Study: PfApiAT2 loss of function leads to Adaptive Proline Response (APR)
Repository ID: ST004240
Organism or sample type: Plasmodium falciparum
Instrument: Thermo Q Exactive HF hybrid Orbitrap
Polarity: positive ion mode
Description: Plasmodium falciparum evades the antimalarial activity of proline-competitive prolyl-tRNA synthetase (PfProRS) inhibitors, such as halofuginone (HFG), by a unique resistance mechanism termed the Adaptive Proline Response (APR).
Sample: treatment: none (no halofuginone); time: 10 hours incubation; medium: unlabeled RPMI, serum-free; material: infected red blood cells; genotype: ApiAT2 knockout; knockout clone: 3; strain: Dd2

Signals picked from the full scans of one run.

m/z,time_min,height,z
187.218,14.92,2.7e5,-
163.133,14.94,2.2e6,-
102.128,14.94,9.2e5,-
757.350,14.95,3.5e5,-
118.065,14.95,7.5e5,-
186.214,14.95,4.8e5,-
796.946,14.96,2.7e5,-
796.998,14.96,3.1e5,-
129.139,14.99,1.8e6,-
141.958,14.99,1.2e6,1
124.087,14.99,2.8e5,-
125.986,14.99,1.0e6,-
186.213,14.99,5.0e5,-
757.400,14.99,3.7e5,1
141.958,15.00,1.1e6,-
797.208,15.01,2.8e5,-
72.081,15.02,5.6e5,-
144.982,15.02,3.5e5,-
757.250,15.04,3.2e5,-
102.128,15.05,8.5e5,-
141.958,15.05,1.2e6,-
84.960,15.05,4.1e5,-
75.100,15.05,5.5e5,-
141.958,15.06,1.2e6,-
215.089,15.06,3.5e5,-
118.065,15.07,7.2e5,-
797.213,15.07,3.0e5,-
186.213,15.07,5.2e5,-
797.052,15.07,3.1e5,-
72.081,15.09,5.7e5,-
757.250,15.10,2.6e5,-
757.200,15.11,3.0e5,-
118.086,15.12,9.4e5,-
187.219,15.12,2.6e5,-
186.214,15.16,5.5e5,-
84.960,15.16,4.2e5,-
104.107,15.17,3.1e5,-
797.053,15.17,2.6e5,-
141.958,15.17,1.5e6,-
118.065,15.17,7.6e5,-
757.251,15.18,2.8e5,-
72.081,15.18,6.0e5,-
102.128,15.19,9.3e5,-
187.218,15.21,2.6e5,-
797.213,15.21,3.2e5,-
83.060,15.22,3.2e5,-
757.300,15.22,2.6e5,-
102.128,15.25,9.4e5,-
186.213,15.25,5.9e5,-
124.087,15.25,3.0e5,-
186.214,15.26,5.0e5,-
141.958,15.26,1.3e6,1
112.112,15.27,4.2e5,-
334.310,15.27,2.4e6,-
129.139,15.27,1.9e6,-
721.333,15.27,2.7e5,-
83.060,15.28,3.2e5,-
102.128,15.28,9.3e5,-
215.089,15.31,3.4e5,-
129.139,15.32,1.8e6,-
186.214,15.33,4.9e5,-
757.248,15.33,2.9e5,-
118.086,15.35,1.0e6,-
102.128,15.35,9.8e5,-
144.982,15.37,4.4e5,-
186.213,15.38,5.2e5,-
141.958,15.38,1.4e6,-
72.081,15.38,6.1e5,-
129.139,15.38,1.8e6,-
797.000,15.41,3.0e5,-
216.095,15.41,2.8e5,-
129.139,15.43,1.6e6,-
147.168,15.44,1.5e6,-
102.128,15.46,9.0e5,-
187.219,15.46,2.6e5,-
129.139,15.47,1.8e6,-
141.958,15.47,1.4e6,-
118.065,15.47,7.7e5,-
186.213,15.47,6.1e5,-
187.219,15.48,2.7e5,-
284.331,15.51,5.4e5,-
104.107,15.51,4.1e5,-
114.092,15.55,3.4e5,-
141.958,15.56,1.4e6,-
186.213,15.56,5.6e5,-
102.128,15.57,9.7e5,-
124.087,15.57,2.7e5,-
72.081,15.57,5.8e5,1
214.079,15.58,4.9e5,-
124.087,15.59,2.9e5,-
187.219,15.59,2.9e5,-
102.128,15.60,9.1e5,-
147.169,15.61,1.4e6,-
125.986,15.61,9.7e5,-
129.139,15.64,1.7e6,-
186.213,15.64,5.5e5,-
141.958,15.64,1.4e6,-
102.128,15.64,9.1e5,-
141.958,15.67,1.3e6,-
186.213,15.69,5.5e5,-
124.087,15.69,2.7e5,-
129.139,15.70,1.6e6,-
118.086,15.70,1.0e6,-
335.313,15.70,5.9e5,-
757.250,15.71,3.0e5,-
141.958,15.71,1.5e6,-
118.065,15.71,6.7e5,-
102.128,15.72,1.0e6,-
147.169,15.75,1.2e6,-
215.089,15.75,3.5e5,-
104.107,15.76,3.0e5,-
129.139,15.77,1.7e6,-
186.214,15.77,5.8e5,-
72.081,15.78,5.6e5,-
102.128,15.79,9.7e5,-
186.213,15.79,5.5e5,-
124.087,15.80,3.0e5,-
102.128,15.82,9.1e5,-
124.087,15.82,2.8e5,-
129.139,15.83,1.7e6,-
141.958,15.83,1.5e6,-
72.081,15.85,5.1e5,-
102.128,15.87,9.3e5,-
124.087,15.87,2.8e5,-
129.139,15.88,1.6e6,-
118.086,15.88,1.0e6,-
182.985,15.88,1.3e6,-
125.986,15.88,1.1e6,-
72.081,15.88,6.3e5,-
141.958,15.89,1.4e6,-
129.139,15.90,1.6e6,-
102.128,15.91,9.7e5,-
107.070,15.91,4.2e5,-
187.218,15.91,2.6e5,-
118.086,15.91,1.1e6,-
159.969,15.92,7.0e5,-
129.139,15.93,1.7e6,-
124.087,15.93,3.1e5,-
118.065,15.93,7.5e5,-
102.128,15.94,9.0e5,-
141.958,15.95,1.5e6,-
144.982,15.95,4.8e5,1
216.096,15.95,2.6e5,-
125.986,15.97,8.5e5,-
159.969,15.97,5.8e5,-
141.958,15.98,1.4e6,-
112.112,15.98,3.3e5,-
118.065,15.99,6.3e5,-
